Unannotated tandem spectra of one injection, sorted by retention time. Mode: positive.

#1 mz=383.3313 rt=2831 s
355.3990 (9%)
348.1371 (9%)
347.3192 (14%)
342.1934 (6%)
339.2316 (9%)
338.4200 (8%)
327.2614 (28%)
325.3568 (22%)
324.2728 (12%)
299.1838 (6%)
295.3483 (21%)
284.3494 (6%)
282.8027 (8%)
280.3243 (8%)
275.3158 (6%)
273.0871 (6%)
271.2842 (12%)
257.2429 (15%)
255.2285 (10%)
253.2848 (13%)
247.3000 (100%)
245.2062 (7%)
225.2114 (7%)
223.1761 (6%)
211.2438 (7%)
209.2490 (8%)
189.2374 (9%)
183.2107 (7%)
175.1944 (7%)
171.1865 (7%)
141.1699 (7%)
131.0294 (12%)
121.1087 (7%)

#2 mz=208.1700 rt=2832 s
208.1693 (100%)
190.1219 (1%)
166.1590 (1%)
166.1239 (1%)
166.0870 (1%)

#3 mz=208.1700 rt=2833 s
193.9877 (14%)
181.2101 (18%)
167.0734 (100%)
165.1921 (26%)
163.2017 (62%)
151.9918 (72%)
148.1468 (84%)
122.1640 (34%)
113.0769 (57%)
109.1043 (22%)
99.8668 (25%)

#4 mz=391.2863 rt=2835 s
279.1537 (100%)
261.0793 (21%)
167.0594 (18%)
149.0164 (98%)
113.1043 (41%)

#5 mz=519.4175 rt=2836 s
511.0720 (16%)
507.8077 (6%)
503.3277 (9%)
502.4283 (28%)
501.5084 (100%)
475.3399 (8%)
474.3882 (7%)
473.7242 (6%)
461.4353 (15%)
460.2849 (7%)
459.4003 (17%)
458.3803 (6%)
455.4607 (5%)
445.4536 (5%)
434.2350 (8%)
431.4895 (7%)
426.2649 (5%)
419.3901 (5%)
401.3568 (5%)
393.3161 (5%)
371.2015 (5%)
285.2554 (5%)
277.3400 (4%)
227.1035 (5%)
193.0671 (5%)

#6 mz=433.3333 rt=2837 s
210.9498 (19%)
208.9530 (15%)
149.0230 (22%)
98.9842 (100%)

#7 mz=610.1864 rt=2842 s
418.9952 (7%)
415.0370 (9%)
400.9845 (10%)
355.0699 (100%)
299.0618 (18%)
285.0098 (28%)
281.0514 (15%)
266.9991 (4%)
239.0948 (13%)
221.0841 (26%)
149.0450 (16%)

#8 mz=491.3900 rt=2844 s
484.0190 (4%)
482.9743 (33%)
475.4406 (4%)
474.3457 (41%)
473.3981 (100%)
463.6650 (5%)
461.8244 (6%)
449.3513 (4%)
448.3801 (4%)
447.5073 (9%)
446.7457 (5%)
434.2438 (8%)
433.3184 (18%)
432.3331 (10%)
431.2808 (30%)
417.3527 (16%)
406.2685 (7%)
404.4433 (5%)
403.3534 (10%)
395.1374 (4%)
365.4018 (5%)
343.0600 (5%)
125.0255 (5%)
123.1439 (6%)
113.0364 (4%)

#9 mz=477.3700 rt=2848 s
468.7018 (5%)
460.4431 (87%)
459.4242 (100%)
442.3790 (6%)
441.4391 (5%)
432.9961 (5%)
432.2440 (7%)
431.4207 (7%)
421.2919 (9%)
419.0373 (7%)
417.2851 (18%)
404.2329 (4%)
392.3560 (5%)
375.2480 (4%)
345.3094 (6%)
322.8275 (4%)
163.1858 (5%)

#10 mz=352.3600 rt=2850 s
335.3243 (76%)
334.2905 (100%)
324.3660 (4%)
317.1888 (24%)
306.3089 (9%)
295.1546 (9%)
294.1671 (8%)
293.3229 (11%)
292.2613 (27%)
279.2711 (8%)
267.2634 (6%)
265.1579 (7%)
264.2035 (5%)
252.1754 (8%)
251.2026 (6%)
235.7361 (4%)
229.0614 (5%)
223.1198 (4%)
222.2703 (5%)
209.1308 (5%)
191.1984 (5%)
178.1491 (4%)
151.1371 (11%)
123.1183 (6%)
121.0534 (5%)
97.1083 (7%)

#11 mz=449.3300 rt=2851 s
440.4799 (10%)
433.1353 (6%)
432.3410 (10%)
431.4780 (23%)
391.6740 (4%)
389.1856 (16%)
309.1631 (35%)
308.2530 (45%)
307.1523 (6%)
291.1942 (100%)
290.2095 (83%)
289.2935 (39%)
288.1011 (6%)
168.9486 (4%)
149.0100 (8%)
143.0562 (20%)
142.1133 (53%)
141.0471 (62%)
99.1305 (14%)

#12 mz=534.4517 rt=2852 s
528.8682 (5%)
526.6041 (6%)
517.5192 (56%)
516.5464 (100%)
499.5219 (9%)
498.3868 (18%)
497.3114 (6%)
491.4225 (6%)
481.3392 (5%)
477.3777 (12%)
475.6570 (21%)
474.5128 (20%)
473.4812 (6%)
461.4217 (12%)
458.4341 (6%)
449.4563 (8%)
447.4042 (51%)
441.3565 (5%)
385.4273 (5%)
371.3257 (4%)
366.3601 (5%)
335.3752 (10%)
329.3016 (4%)

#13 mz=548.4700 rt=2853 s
540.2609 (9%)
532.9977 (6%)
532.3286 (10%)
531.4900 (100%)
530.6161 (59%)
529.8768 (21%)
526.0718 (6%)
516.7170 (6%)
515.4186 (7%)
513.4825 (14%)
512.4202 (8%)
505.3185 (14%)
504.2354 (11%)
503.5169 (6%)
502.6125 (16%)
494.5095 (6%)
493.3905 (8%)
490.5013 (27%)
489.4782 (18%)
488.3543 (22%)
485.3945 (13%)
474.9095 (7%)
472.3742 (11%)
464.4695 (8%)
463.1982 (11%)
461.4550 (13%)
443.3734 (7%)
442.3047 (5%)
422.3118 (9%)
421.3177 (6%)
361.4293 (5%)
345.3171 (7%)
321.2919 (5%)
292.3474 (5%)
253.2792 (7%)
237.1863 (9%)

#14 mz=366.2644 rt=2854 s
349.3536 (100%)
348.2943 (64%)
330.3217 (7%)
324.3637 (11%)
322.2612 (8%)
310.3674 (6%)
309.2571 (19%)
308.3067 (4%)
307.1715 (5%)
306.1103 (19%)
282.3130 (8%)
279.2796 (7%)
278.2393 (5%)
254.2530 (5%)
222.1736 (6%)
212.2720 (5%)
204.1368 (5%)
175.1851 (4%)
123.0617 (6%)
95.1112 (5%)

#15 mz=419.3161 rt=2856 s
402.4269 (8%)
401.4265 (21%)
293.1654 (35%)
289.3199 (8%)
275.1072 (100%)
261.0554 (6%)
149.0074 (19%)
141.1505 (5%)
127.0930 (65%)
85.1134 (17%)

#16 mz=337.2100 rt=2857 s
319.2678 (100%)
309.3250 (11%)
301.2307 (10%)
296.2985 (5%)
295.3135 (22%)
291.3195 (8%)
281.2177 (9%)
279.1591 (10%)
278.2570 (6%)
277.2066 (55%)
267.2874 (5%)
263.3255 (6%)
252.8909 (5%)
249.2334 (7%)
240.2050 (6%)
237.2116 (10%)
223.2195 (6%)
189.1927 (4%)
151.1211 (5%)
137.0932 (7%)
123.1286 (4%)

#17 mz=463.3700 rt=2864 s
446.3005 (88%)
445.4782 (100%)
444.8062 (8%)
428.2769 (5%)
427.2767 (13%)
417.4890 (6%)
405.3605 (18%)
404.2664 (5%)
403.4119 (13%)
393.2427 (7%)
387.2930 (5%)
378.9979 (5%)
377.4037 (6%)
351.1941 (12%)
350.2447 (4%)
343.3193 (8%)
338.6744 (9%)
333.2894 (4%)
323.2963 (14%)
322.2349 (6%)
309.2244 (19%)
308.2126 (22%)
307.3397 (8%)
305.1171 (44%)
303.9758 (28%)
291.1885 (35%)
290.2619 (45%)
257.2632 (4%)
211.1758 (7%)
193.0780 (7%)
157.1754 (12%)
156.1879 (25%)
149.1766 (9%)
142.1328 (28%)
141.1750 (43%)
86.0949 (9%)

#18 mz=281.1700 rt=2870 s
264.2829 (7%)
263.2398 (37%)
245.2017 (7%)
235.2031 (6%)
221.1356 (10%)
207.1044 (100%)
206.1604 (47%)
205.1207 (19%)
151.0551 (13%)
150.0184 (8%)
149.1371 (6%)

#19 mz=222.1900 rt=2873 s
204.1383 (100%)
180.1390 (46%)
180.1016 (72%)
164.9579 (86%)
161.9824 (53%)

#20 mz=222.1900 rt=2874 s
207.1301 (46%)
206.1527 (11%)
205.1721 (100%)
204.1957 (86%)
187.2269 (5%)
181.1599 (61%)
180.1933 (57%)
179.1690 (4%)
178.1127 (10%)
166.2051 (22%)
163.0378 (23%)
161.1169 (11%)
154.0380 (5%)
150.1816 (9%)
126.9860 (4%)

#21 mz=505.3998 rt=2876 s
497.5641 (25%)
496.9612 (31%)
489.5122 (12%)
488.7051 (36%)
487.5585 (100%)
470.4434 (9%)
462.5647 (8%)
461.2661 (5%)
460.4416 (8%)
459.5613 (9%)
447.2931 (15%)
446.0871 (5%)
445.2399 (16%)
436.9656 (5%)
429.2967 (41%)
424.3722 (6%)
417.7956 (18%)
416.4053 (5%)
400.1911 (8%)
397.4896 (20%)
388.8479 (7%)
379.4337 (8%)
371.0935 (9%)
354.3866 (12%)
343.4228 (6%)
335.0613 (6%)
321.3458 (18%)
283.2498 (9%)
269.2501 (12%)
259.2563 (10%)
221.2767 (8%)
209.2224 (9%)
201.0332 (10%)
168.1551 (5%)
137.0886 (5%)
108.0418 (9%)

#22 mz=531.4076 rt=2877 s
513.5078 (65%)
345.3111 (100%)
291.2651 (31%)
273.2598 (42%)
185.2226 (4%)
111.1193 (7%)

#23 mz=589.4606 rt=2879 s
572.5944 (21%)
571.6130 (100%)
570.7795 (12%)
557.6825 (8%)
554.6036 (4%)
546.6262 (6%)
531.5352 (61%)
529.5451 (24%)
525.7840 (6%)
513.6558 (5%)
501.4277 (5%)
471.5087 (6%)
469.5215 (14%)
431.3836 (5%)
325.3424 (5%)
309.3204 (4%)

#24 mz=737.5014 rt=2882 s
729.9513 (11%)
728.7460 (15%)
720.7031 (52%)
719.5287 (100%)
701.6311 (14%)
693.3680 (12%)
680.3381 (16%)
679.5618 (22%)
678.5220 (12%)
677.7625 (30%)
675.6063 (20%)
661.4984 (11%)
639.8360 (62%)
619.6066 (17%)
618.8000 (10%)
617.7014 (17%)
596.7332 (8%)
595.5684 (9%)
566.0741 (8%)
552.5875 (31%)
551.6154 (8%)
549.5076 (8%)
516.3821 (9%)
481.2133 (12%)
470.6814 (9%)
462.4493 (8%)
453.3807 (13%)
437.3517 (9%)
387.3809 (9%)
351.3502 (9%)
325.3914 (10%)
309.3799 (9%)
285.2383 (8%)
237.3019 (8%)
215.2501 (9%)
184.1040 (13%)

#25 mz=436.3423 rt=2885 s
419.2275 (7%)
418.3329 (11%)
391.9573 (4%)
391.2917 (100%)

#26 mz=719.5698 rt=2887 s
701.7144 (21%)
184.0788 (100%)

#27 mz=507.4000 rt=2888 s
507.4066 (55%)
490.3997 (15%)
489.5163 (64%)
477.3294 (5%)
463.3487 (5%)
462.4038 (100%)
461.5150 (13%)
449.2773 (5%)
448.3328 (5%)
447.4228 (17%)
433.3390 (4%)
253.0669 (5%)
225.0699 (5%)

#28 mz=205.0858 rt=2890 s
200.1819 (100%)

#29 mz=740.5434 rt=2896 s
723.5424 (100%)
722.6206 (73%)
712.8511 (10%)
705.7753 (6%)
704.6179 (12%)
697.5521 (25%)
696.3074 (11%)
695.5969 (57%)
683.5519 (7%)
682.6302 (91%)
681.3920 (8%)
680.5961 (17%)
677.5641 (10%)
668.7190 (6%)
655.5087 (17%)
654.5712 (9%)
647.5675 (28%)
642.7972 (15%)
640.4705 (6%)
624.5485 (8%)
621.6556 (7%)
620.6875 (14%)
604.5950 (10%)
599.5638 (37%)
590.2955 (6%)
588.7061 (6%)
579.4632 (9%)
558.5039 (8%)
546.2732 (6%)
512.3888 (6%)
510.4510 (6%)
459.3835 (6%)
377.4182 (8%)
364.3726 (8%)
309.3115 (11%)
189.9637 (7%)

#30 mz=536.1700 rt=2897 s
415.0365 (56%)
359.0276 (15%)
344.9765 (22%)
341.0182 (10%)
326.9659 (6%)
299.0617 (100%)
281.0511 (79%)
239.0950 (6%)
223.0634 (12%)
221.0840 (14%)
167.0554 (12%)
149.0448 (62%)

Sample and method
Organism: Mus musculus; MERS coronavirus
MS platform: LTQ Orbitrap Velos
Study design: Lipidomics of lungs from hDPP4 transgenic mice infected with mouse-adapted icMERS-CoV at two doses, compared with mock-infected controls, sampled on days 2, 4 and 7. The study is part of a multi-omics compendium of host responses to viral infection.
Sample: treatment: icMERS-CoV MA1 infection, 5x10^4 pfu; dose: 5x10^4 pfu; time: day 7; method: lipidomics LC-MS/MS positive mode, LTQ Orbitrap Velos, HSS T3; strain: C57BL/6J-hDPP4; material: lung
Study: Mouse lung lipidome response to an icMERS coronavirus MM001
